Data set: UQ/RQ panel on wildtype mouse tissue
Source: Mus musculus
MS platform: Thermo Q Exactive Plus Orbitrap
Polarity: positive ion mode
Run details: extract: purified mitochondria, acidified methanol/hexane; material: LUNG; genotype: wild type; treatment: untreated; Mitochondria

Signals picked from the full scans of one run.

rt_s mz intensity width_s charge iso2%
384 677.472 2.0e4 10 - -
384 757.465 1.9e4 15 - -
384 619.425 1.8e4 25 - -
384 811.554 1.6e4 14 - -
384 884.697 1.4e4 4 - -
384 730.701 1.4e4 8 - -
384 762.766 1.4e4 18 - -
385 621.444 4.6e4 49 - -
385 672.527 4.6e4 288 - -
385 600.471 4.2e4 199 - -
385 688.524 3.9e4 250 - -
385 723.509 3.4e4 77 - -
385 734.745 3.4e4 12 1 23
385 748.550 2.7e4 29 - -
385 717.710 2.0e4 8 - -
385 631.626 1.9e4 58 - -
385 719.548 1.8e4 9 2 -
385 744.574 1.6e4 6 - -
385 739.691 1.5e4 9 - -
385 707.487 1.4e4 4 - -
385 647.458 1.4e4 14 - -
385 928.819 2.0e4 18 - -
387 855.748 3.8e4 12 - -
387 829.729 1.9e4 8 - -
387 797.546 1.5e4 7 - -
387 691.509 1.5e4 18 - -
387 735.750 1.9e4 8 - -
387 650.438 1.4e4 9 - -
388 911.698 2.5e4 4 1 -
388 816.641 1.7e4 2 - -
388 810.551 3.1e4 211 - -
388 876.814 2.5e4 6 - -
388 746.566 2.1e4 6 - -
388 858.669 1.7e4 9 - -
388 844.665 1.6e4 6 - -
388 619.430 1.5e4 6 - -
388 634.637 1.4e4 9 - -
389 871.717 3.5e4 10 - -
389 615.620 3.3e4 7 - -
389 776.573 2.0e4 38 - -
389 791.553 2.0e4 28 - -
389 863.617 2.0e4 4 - -
389 744.580 2.0e4 37 - -
389 618.625 1.9e4 12 - -
389 918.699 1.9e4 6 - -
389 774.580 1.7e4 6 - -
389 777.576 1.7e4 25 1 -
389 624.593 1.7e4 14 - -
389 967.655 1.7e4 18 - -
389 687.405 1.6e4 4 - -
389 706.511 1.6e4 30 - -
389 700.547 1.5e4 16 - -
389 699.407 1.5e4 46 - -
389 832.635 1.4e4 23 - -
389 646.621 1.4e4 5 - -
390 642.598 1.7e4 17 - -
390 886.700 1.5e4 15 - -
390 832.797 1.4e4 8 - -
390 732.557 3.2e4 108 - -
390 637.600 1.6e4 15 - -
391 799.681 4.7e4 7 1 -
391 608.617 2.8e4 9 - -
391 910.667 2.4e4 10 - -
391 642.609 1.9e4 4 - -
391 884.674 1.9e4 9 - -
391 793.583 1.8e4 8 - -
391 761.578 1.4e4 15 - -
392 815.657 3.8e4 9 - -
392 909.675 4.1e4 20 - -
392 686.629 3.8e4 6 1 -
392 883.653 2.3e4 4 - -
392 609.609 2.0e4 6 - -
392 727.459 1.6e4 4 - -
393 611.584 5.1e4 18 - -
393 670.626 3.7e4 34 - -
393 792.590 2.2e4 23 - -
393 645.506 2.2e4 25 - -
393 788.606 2.1e4 26 - -
393 804.603 1.4e4 19 - -
393 891.689 2.3e4 2 - -
393 689.523 2.0e4 7 - -
394 654.608 4.3e4 36 1 -
394 918.686 2.4e4 7 - -
394 687.617 1.9e4 6 - -
394 659.507 1.9e4 6 - -
394 819.594 1.8e4 46 - -
394 662.609 1.5e4 22 - -
394 933.687 1.4e4 6 - -
395 694.633 3.8e4 38 - -
395 972.743 4.3e4 22 - -
395 835.573 2.6e4 10 - -
395 943.727 2.4e4 10 - -
395 609.601 2.2e4 16 - -
395 618.633 2.2e4 26 1 -
396 974.749 1.4e4 4 - -
396 956.776 6.2e4 14 1 -
396 608.603 2.8e4 4 - -
396 726.453 1.7e4 5 - -
396 729.548 1.5e4 3 - -
397 971.743 6.1e4 19 - -
397 987.712 2.5e4 8 - -
397 683.639 2.0e4 23 - -
398 611.589 4.4e4 18 - -
398 636.587 4.3e4 9 - -
398 953.851 2.5e4 16 - -
398 883.669 2.3e4 7 - -
398 631.549 2.0e4 12 - -
398 989.716 1.8e4 14 1 -
398 777.581 1.8e4 53 - -
398 932.757 1.7e4 6 - -
398 797.543 1.5e4 22 - -
398 734.735 1.4e4 6 - -
398 737.550 4.8e4 39 - -
398 616.588 2.6e4 23 - -
398 973.744 2.1e4 11 - -
398 751.524 2.0e4 4 - -
398 695.637 2.0e4 20 - -
398 626.588 1.7e4 5 1 -
398 761.587 1.4e4 7 - -
399 664.620 4.5e4 25 1 -
399 673.524 2.0e4 7 - -
399 988.712 1.8e4 12 - -
399 636.596 3.6e4 34 - -
399 880.621 3.6e4 6 - -
399 982.803 1.6e4 6 - -
399 601.471 1.5e4 6 - -
399 648.470 1.4e4 7 - -
400 883.686 3.0e4 4 - -
400 608.615 2.3e4 13 - -
400 713.450 2.2e4 9 - -
400 936.699 1.7e4 12 - -
400 977.847 1.7e4 13 - -
400 858.674 1.5e4 6 - -
400 647.457 1.4e4 9 - -
400 639.415 1.4e4 6 - -
401 649.430 1.8e4 7 - -
401 879.622 6.3e4 10 1 -
401 686.416 4.6e4 17 - -
401 912.815 4.2e4 10 1 59
401 917.730 4.1e4 7 - -
401 918.708 3.1e4 12 - -
401 952.857 2.5e4 5 - -
401 618.628 2.2e4 5 - -
401 751.527 2.1e4 32 - -
401 843.695 1.9e4 7 - -
401 854.581 1.9e4 24 - -
401 607.390 1.5e4 26 1 -
401 916.837 1.4e4 6 - -
402 614.492 2.4e4 7 - -
402 976.852 1.9e4 2 - -
402 731.495 1.4e4 9 - -
403 897.757 3.2e4 7 - -
403 738.541 1.7e4 23 - -
403 855.684 5.8e4 9 1 -
403 909.698 5.0e4 10 1 -
403 933.715 3.9e4 7 1 -
403 949.694 2.6e4 6 - -
403 624.602 2.5e4 12 - -
403 951.677 2.5e4 9 - -
403 605.415 2.2e4 25 - -
403 604.610 1.8e4 37 - -
403 673.536 1.6e4 4 - -
404 615.587 4.5e4 26 - -
404 624.599 2.7e4 14 - -
404 974.754 2.3e4 12 1 -
404 890.822 1.8e4 9 - -
406 808.753 2.4e4 4 1 -
406 682.636 4.0e4 25 - -
406 808.742 2.6e4 4 1 -
406 813.706 2.2e4 5 - -
406 677.478 1.5e4 17 - -
406 747.532 1.5e4 6 - -
407 698.660 2.8e4 24 - -
407 952.843 2.7e4 5 - -
407 682.492 2.3e4 25 - -
407 976.832 1.7e4 6 - -
407 797.533 1.5e4 5 - -
407 687.407 1.4e4 14 - -
408 897.731 4.9e4 3 - -
408 933.702 2.3e4 4 - -
408 829.665 2.0e4 6 - -
408 645.497 1.7e4 14 - -
408 858.662 1.6e4 21 - -
408 689.520 1.4e4 5 - -
408 617.468 1.9e4 63 - -
409 693.468 1.6e4 36 - -
409 973.747 2.8e4 10 - -
409 631.542 2.4e4 7 - -
409 791.547 2.1e4 7 - -
409 611.354 2.1e4 7 - -
409 792.583 2.0e4 11 - -
409 767.522 1.6e4 7 - -
410 686.543 2.6e4 18 1 -
410 957.772 2.2e4 6 - -
410 721.497 1.6e4 38 - -
410 818.607 1.4e4 46 - -
411 811.566 1.7e4 28 - -
411 963.715 5.6e4 11 1 73
411 728.554 2.5e4 32 1 -
412 863.618 2.1e4 12 - -
412 990.731 2.0e4 14 1 -
412 814.647 2.0e4 5 - -
412 746.561 1.8e4 30 - -
412 989.715 1.4e4 4 - -
412 625.400 3.8e4 79 - -
412 686.394 3.5e4 9 - -
412 776.578 2.0e4 47 - -
412 703.526 1.5e4 8 - -
412 793.573 1.5e4 10 - -
412 650.643 1.5e4 10 - -
413 928.842 6.2e4 9 - -
413 927.832 5.1e4 9 - -
413 605.415 2.4e4 15 - -
413 746.552 1.7e4 4 - -
414 912.714 1.4e4 9 - -
414 982.871 1.4e4 6 - -
414 899.746 2.6e4 11 - -
414 649.440 2.5e4 23 - -
414 677.482 1.8e4 6 - -
414 659.514 1.7e4 45 - -
414 619.437 1.5e4 10 - -
415 904.842 3.0e4 7 - -
415 883.775 1.8e4 5 - -
415 749.544 1.7e4 43 - -
415 788.603 1.4e4 5 - -
416 661.501 2.2e4 23 - -
416 956.867 2.0e4 6 1 -
417 610.583 5.5e4 8 - -
417 669.431 3.2e4 38 - -
417 605.421 2.1e4 7 - -
417 788.616 2.1e4 10 - -
417 767.530 2.2e4 58 - -
417 857.761 2.1e4 12 - -
417 633.450 1.4e4 12 - -
417 647.460 1.4e4 10 - -
418 878.822 2.3e4 4 - -
418 930.872 2.1e4 11 - -
418 707.478 1.7e4 16 - -
418 819.604 1.7e4 4 - -
418 951.675 1.5e4 6 - -
418 873.721 1.4e4 4 - -
419 703.535 1.7e4 6 - -
419 728.561 2.4e4 8 - -
419 700.550 1.9e4 34 - -
419 673.537 1.8e4 15 - -
420 633.642 2.6e4 50 1 -
420 917.689 2.2e4 6 - -
420 937.703 5.5e4 18 - -
420 872.705 3.8e4 13 - -
420 851.792 3.7e4 13 - -
420 908.790 2.3e4 6 - -
420 645.504 2.1e4 12 - -
420 904.859 1.8e4 5 - -
420 858.655 1.5e4 4 - -
420 914.726 1.4e4 6 - -
421 605.414 2.0e4 15 - -
421 791.557 1.7e4 16 - -
422 817.475 1.8e4 6 - -
422 643.370 1.7e4 50 - -
422 854.591 1.5e4 3 - -
422 832.629 1.4e4 26 - -
422 844.690 5.9e4 11 - -
422 748.551 2.4e4 25 - -
422 704.518 2.3e4 63 - -
422 750.522 2.3e4 36 - -
422 887.707 1.5e4 4 - -
422 775.572 1.5e4 7 - -
422 674.505 1.4e4 99 - -
423 938.700 4.5e4 18 1 -
423 932.769 4.1e4 20 - -
423 694.640 1.8e4 6 - -
423 939.695 3.1e4 9 - -
423 886.701 1.4e4 14 - -
424 845.693 2.9e4 9 - -
424 624.598 1.9e4 9 - -
424 973.766 1.7e4 5 - -
425 911.688 5.6e4 12 1 53
425 610.605 3.9e4 3 - -
425 917.704 2.0e4 9 - -
425 710.506 2.2e4 16 - -
425 666.473 1.9e4 18 - -
425 727.461 1.8e4 13 - -
425 882.779 1.8e4 3 - -
425 677.477 1.7e4 6 - -
425 700.558 1.7e4 67 - -
425 746.550 1.6e4 8 - -
426 652.630 2.4e4 15 1 -
426 689.520 1.7e4 5 - -
426 899.759 1.5e4 4 - -
427 640.599 3.2e4 31 - -
427 792.587 2.0e4 7 - -
427 903.818 1.7e4 6 - -
428 957.790 3.3e4 14 1 39
428 714.643 4.5e4 8 1 -
428 952.844 3.3e4 6 1 53
428 928.852 2.1e4 10 - -
429 744.581 1.8e4 22 - -
429 682.492 1.8e4 12 - -
430 973.755 2.9e4 9 1 -
430 738.540 1.6e4 19 - -
430 756.576 2.2e4 23 - -
430 793.591 1.9e4 32 - -
430 647.468 1.8e4 8 - -
430 790.586 1.6e4 50 - -
430 601.470 1.5e4 7 - -
430 648.630 1.5e4 10 1 -
431 701.408 5.7e4 26 1 17
431 920.718 4.6e4 6 - -
431 610.612 4.5e4 22 - -
431 885.685 2.8e4 13 1 39
431 913.703 2.7e4 8 - -
431 973.766 2.7e4 6 - -
431 649.442 2.3e4 56 - -
431 757.466 1.7e4 44 - -
431 858.658 1.7e4 9 - -
431 804.819 1.7e4 9 1 -
431 707.488 1.6e4 6 - -
431 887.706 1.6e4 12 - -
431 918.697 1.6e4 10 - -
432 879.614 4.5e4 9 1 -
432 686.413 3.7e4 12 1 -
432 817.450 3.0e4 22 - -
432 781.748 2.5e4 9 - -
432 710.511 2.5e4 23 - -
432 891.675 1.8e4 8 - -
432 928.826 1.6e4 7 - -
432 726.467 1.5e4 6 - -
432 841.671 1.4e4 13 - -
432 964.706 1.8e4 6 - -
432 604.617 1.7e4 7 1 -
432 945.729 1.6e4 18 - -
433 776.788 3.2e4 9 1 -
433 907.773 1.7e4 3 - -
433 914.829 5.4e4 9 1 -
433 650.647 1.7e4 22 - -
433 767.537 1.5e4 4 - -
435 935.735 5.2e4 10 1 -
435 871.714 2.9e4 4 - -
435 835.577 2.2e4 46 - -
435 682.483 2.0e4 16 - -
435 677.473 1.9e4 10 - -
435 854.586 1.8e4 25 - -
435 939.712 1.7e4 4 - -
435 710.670 1.7e4 6 - -
435 858.667 1.7e4 6 - -
435 951.703 2.9e4 9 - -
435 750.525 2.3e4 60 - -
435 631.542 1.8e4 12 - -
435 727.459 1.5e4 5 - -
435 967.673 1.5e4 17 - -
435 733.543 1.4e4 6 - -
436 638.618 2.7e4 9 - -
436 891.841 1.9e4 7 - -
436 886.706 1.8e4 29 - -
436 749.548 1.4e4 17 - -
436 643.516 1.5e4 27 - -
437 912.719 2.0e4 4 - -
438 925.700 2.5e4 6 - -
438 767.526 1.7e4 17 - -
438 952.700 1.7e4 6 - -
438 879.757 5.5e4 9 - -
438 952.710 1.7e4 5 - -
439 814.641 1.6e4 33 - -
439 639.613 1.6e4 9 - -
439 629.500 1.9e4 13 - -
440 857.694 3.6e4 8 1 30
440 912.702 2.1e4 9 - -
440 936.722 2.1e4 9 - -
440 693.462 2.1e4 6 - -
440 791.559 2.0e4 3 - -
440 762.560 1.8e4 58 - -
440 892.687 1.7e4 7 - -
440 605.420 1.7e4 19 - -
440 733.549 1.5e4 14 - -
440 865.802 1.4e4 12 - -
441 891.682 1.4e4 5 - -
441 841.730 4.9e4 7 1 -
441 836.770 3.9e4 7 1 22
442 686.544 2.2e4 20 - -
442 726.467 1.5e4 12 - -
443 920.711 2.9e4 15 - -
443 917.688 2.3e4 15 - -
443 645.502 2.2e4 23 1 -
443 792.586 2.1e4 20 - -
443 791.557 1.7e4 12 - -
443 717.552 1.7e4 86 - -
443 836.587 1.5e4 15 - -
444 893.703 5.3e4 10 1 -
444 686.420 3.3e4 11 - -
445 611.615 2.1e4 23 - -
445 767.535 1.9e4 6 - -
446 992.743 2.5e4 11 - -
446 619.435 1.4e4 9 - -
447 939.705 2.3e4 7 - -
447 991.743 1.8e4 9 - -
447 968.717 1.6e4 5 - -
448 868.705 1.5e4 6 - -
448 638.615 1.8e4 7 - -
449 661.503 2.0e4 26 - -
449 935.813 4.0e4 4 - -
